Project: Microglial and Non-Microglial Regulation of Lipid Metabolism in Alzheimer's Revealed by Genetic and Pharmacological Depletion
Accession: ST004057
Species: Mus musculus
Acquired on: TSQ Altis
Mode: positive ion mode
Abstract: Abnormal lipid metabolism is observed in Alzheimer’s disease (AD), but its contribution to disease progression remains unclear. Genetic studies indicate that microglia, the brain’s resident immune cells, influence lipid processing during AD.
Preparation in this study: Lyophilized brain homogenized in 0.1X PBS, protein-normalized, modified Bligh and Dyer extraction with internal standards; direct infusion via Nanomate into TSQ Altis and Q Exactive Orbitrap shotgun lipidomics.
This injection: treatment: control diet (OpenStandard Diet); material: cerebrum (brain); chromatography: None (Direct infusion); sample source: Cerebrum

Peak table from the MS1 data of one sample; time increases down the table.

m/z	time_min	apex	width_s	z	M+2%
906.1	5.93	2.0e5	14	-	-
826.0	5.95	2.6e5	8	-	-
621.5	5.96	5.4e5	3	-	-
750.1	5.96	5.1e5	5	-	-
673.0	5.96	4.2e5	16	-	-
619.2	5.96	3.2e5	19	-	-
878.9	5.96	2.6e5	12	-	-
990.5	5.96	2.2e5	62	-	-
865.0	5.96	2.1e5	8	-	-
994.1	5.96	2.0e5	14	-	-
907.0	5.96	2.0e5	8	-	-
922.1	5.96	2.0e5	23	-	-
896.7	5.97	2.9e5	33	-	-
686.6	5.97	2.9e5	31	-	-
626.3	5.97	2.9e5	10	-	-
869.6	5.97	2.8e5	27	-	-
997.3	5.97	2.8e5	20	-	-
946.7	5.97	2.3e5	75	-	-
974.8	5.97	2.2e5	18	-	-
986.9	5.97	2.2e5	50	-	-
666.8	5.97	2.2e5	39	-	-
945.4	5.99	3.8e5	9	-	-
825.0	5.99	2.9e5	18	-	-
717.2	5.99	2.9e5	4	-	-
867.8	5.99	2.5e5	18	-	-
624.2	5.99	2.3e5	10	-	-
869.0	5.99	2.3e5	17	-	-
909.9	5.99	2.1e5	24	-	-
944.8	6.00	3.4e5	6	-	-
829.2	6.00	2.9e5	10	-	-
860.2	6.00	2.5e5	20	-	-
929.0	6.00	2.2e5	14	-	-
691.8	6.00	2.0e5	6	-	-
858.8	6.01	8.7e5	4	-	-
926.4	6.01	2.5e5	26	-	-
924.0	6.01	2.4e5	11	-	-
903.7	6.01	2.3e5	8	-	-
641.5	6.01	2.2e5	15	-	-
920.1	6.01	2.2e5	11	-	-
975.6	6.01	2.0e5	21	-	-
648.4	6.03	4.3e5	4	1	-
710.2	6.03	3.1e5	7	-	-
885.2	6.03	2.7e5	12	-	-
689.2	6.03	2.6e5	12	-	-
865.5	6.03	2.5e5	27	-	-
674.7	6.04	5.5e5	10	-	-
703.6	6.04	5.3e5	8	-	-
830.4	6.04	3.3e5	6	-	-
952.7	6.04	2.9e5	20	-	-
991.4	6.04	2.5e5	15	-	-
932.8	6.04	2.3e5	11	-	-
994.6	6.04	2.2e5	10	1	-
931.3	6.04	2.2e5	31	-	-
943.3	6.04	2.1e5	14	-	-
611.0	6.04	2.0e5	13	-	-
986.1	6.05	4.2e5	7	-	-
986.6	6.05	2.9e5	14	-	-
667.5	6.05	2.6e5	59	-	-
929.5	6.05	2.3e5	22	-	-
927.4	6.05	2.1e5	12	-	-
951.4	6.05	2.0e5	18	-	-
883.8	6.07	6.3e5	6	1	-
899.3	6.07	4.1e5	6	-	-
941.0	6.07	2.4e5	9	-	-
708.3	6.08	3.9e5	6	-	-
906.6	6.08	3.7e5	6	-	-
908.6	6.08	2.7e5	8	-	-
620.5	6.08	2.1e5	41	-	-
983.1	6.09	2.7e5	13	1	-
827.3	6.09	2.7e5	17	-	-
643.3	6.09	2.6e5	10	-	-
878.3	6.09	2.5e5	42	-	-
729.4	6.09	2.5e5	9	-	-
981.7	6.09	2.5e5	48	-	-
635.3	6.09	2.4e5	18	-	-
972.1	6.09	2.4e5	14	-	-
875.1	6.11	4.3e5	14	-	-
874.5	6.11	3.4e5	38	1	-
947.3	6.11	2.2e5	34	-	-
890.3	6.11	2.1e5	15	-	-
964.5	6.11	2.0e5	10	-	-
933.2	6.12	2.4e5	8	-	-
940.2	6.12	2.1e5	22	-	-
982.0	6.12	2.0e5	11	-	-
845.6	6.13	7.9e5	4	-	-
979.6	6.13	3.6e5	7	-	-
657.2	6.13	3.1e5	13	-	-
699.9	6.13	2.8e5	8	-	-
989.6	6.13	2.4e5	36	-	-
891.2	6.13	2.3e5	9	-	-
621.0	6.13	2.2e5	8	-	-
965.7	6.13	2.2e5	32	-	-
925.4	6.13	2.1e5	19	-	-
749.4	6.15	1.1e6	4	-	-
748.4	6.15	7.3e5	21	-	-
950.0	6.15	4.5e5	3	-	-
870.1	6.15	2.3e5	14	-	-
909.3	6.15	2.3e5	15	-	-
875.5	6.15	2.2e5	8	-	-
856.3	6.15	2.0e5	8	-	-
846.0	6.16	2.6e5	6	-	-
720.9	6.16	2.5e5	5	-	-
920.1	6.16	2.2e5	14	-	-
987.3	6.16	2.1e5	8	-	-
624.6	6.16	2.0e5	10	-	-
651.6	6.17	7.5e5	3	-	-
650.6	6.17	3.7e5	6	-	-
894.8	6.17	2.2e5	18	-	-
876.3	6.17	2.2e5	14	-	-
957.4	6.17	2.1e5	22	-	-
938.5	6.19	4.4e5	6	-	-
645.4	6.19	4.2e5	10	-	-
705.9	6.19	3.6e5	5	-	-
707.5	6.19	3.5e5	42	-	-
706.7	6.19	3.3e5	10	-	-
705.0	6.19	3.2e5	13	-	-
901.0	6.19	2.9e5	6	1	-
937.8	6.19	2.3e5	24	-	-
952.5	6.19	2.2e5	47	-	-
677.1	6.19	2.1e5	13	-	-
932.4	6.19	2.1e5	5	-	-
898.0	6.20	3.3e5	20	-	-
884.3	6.20	2.7e5	5	-	-
955.8	6.20	2.5e5	71	-	-
942.1	6.21	3.3e5	16	-	-
713.6	6.21	3.1e5	63	-	-
949.4	6.21	2.5e5	6	-	-
980.3	6.21	2.3e5	24	-	-
823.9	6.23	3.1e5	16	-	-
690.1	6.23	2.1e5	5	-	-
867.4	6.23	2.1e5	22	-	-
699.5	6.24	5.1e5	5	-	-
932.8	6.24	2.8e5	4	-	-
685.8	6.24	2.6e5	12	-	-
712.2	6.24	2.5e5	28	-	-
973.4	6.24	2.2e5	12	-	-
936.1	6.24	2.2e5	6	-	-
847.1	6.24	2.1e5	7	-	-
701.6	6.25	8.1e5	4	-	-
943.9	6.25	2.6e5	26	-	-
999.0	6.25	2.5e5	14	-	-
979.8	6.25	2.5e5	16	-	-
635.6	6.25	2.4e5	32	-	-
927.0	6.25	2.3e5	63	-	-
641.1	6.25	2.1e5	8	-	-
715.6	6.27	1.2e6	5	1	-
887.8	6.27	5.3e5	19	1	-
714.5	6.27	3.9e5	6	-	-
611.4	6.27	3.7e5	15	-	-
871.6	6.27	3.1e5	37	-	-
649.7	6.27	2.4e5	25	-	-
977.8	6.27	2.3e5	333	-	-
852.4	6.28	5.9e5	13	-	-
719.1	6.28	2.9e5	18	-	-
866.6	6.28	2.6e5	63	-	-
890.7	6.28	2.6e5	26	-	-
931.7	6.28	2.4e5	63	-	-
913.1	6.28	2.2e5	11	-	-
687.7	6.29	5.0e5	10	-	-
612.5	6.29	2.9e5	34	-	-
634.3	6.29	2.0e5	12	-	-
730.9	6.31	3.4e5	11	-	-
859.3	6.31	2.5e5	6	-	-
627.7	6.31	2.4e5	8	-	-
655.4	6.31	2.4e5	14	-	-
677.5	6.31	2.4e5	24	-	-
648.6	6.31	2.2e5	6	-	-
958.8	6.31	2.0e5	12	-	-
673.3	6.32	6.9e5	26	-	-
672.9	6.32	6.3e5	9	-	-
909.6	6.32	3.9e5	7	1	-
965.4	6.32	2.2e5	26	1	-
923.0	6.33	2.9e5	8	1	-
872.1	6.33	2.5e5	17	-	-
827.3	6.33	2.4e5	6	-	-
993.6	6.33	2.4e5	25	-	-
663.6	6.33	2.2e5	6	-	-
667.7	6.35	3.4e5	6	-	-
932.5	6.35	3.3e5	6	1	-
668.4	6.35	3.1e5	8	-	-
643.3	6.35	3.0e5	33	-	-
923.6	6.35	2.8e5	48	-	-
986.8	6.35	2.5e5	13	-	-
959.8	6.35	2.3e5	346	-	-
649.2	6.35	2.2e5	29	-	-
617.6	6.36	4.0e5	9	-	-
873.3	6.36	2.6e5	17	-	-
892.5	6.36	2.5e5	14	-	-
640.5	6.37	3.0e5	8	-	-
998.0	6.37	2.6e5	19	-	-
866.3	6.37	2.6e5	20	-	-
927.8	6.37	2.4e5	54	-	-
865.3	6.37	2.4e5	14	-	-
926.1	6.37	2.2e5	34	-	-
837.6	6.39	6.0e5	12	-	-
871.3	6.39	2.7e5	6	-	-
626.5	6.39	2.6e5	10	-	-
994.2	6.39	2.5e5	16	1	-
935.1	6.39	2.1e5	18	-	-
879.9	6.39	2.1e5	25	-	-
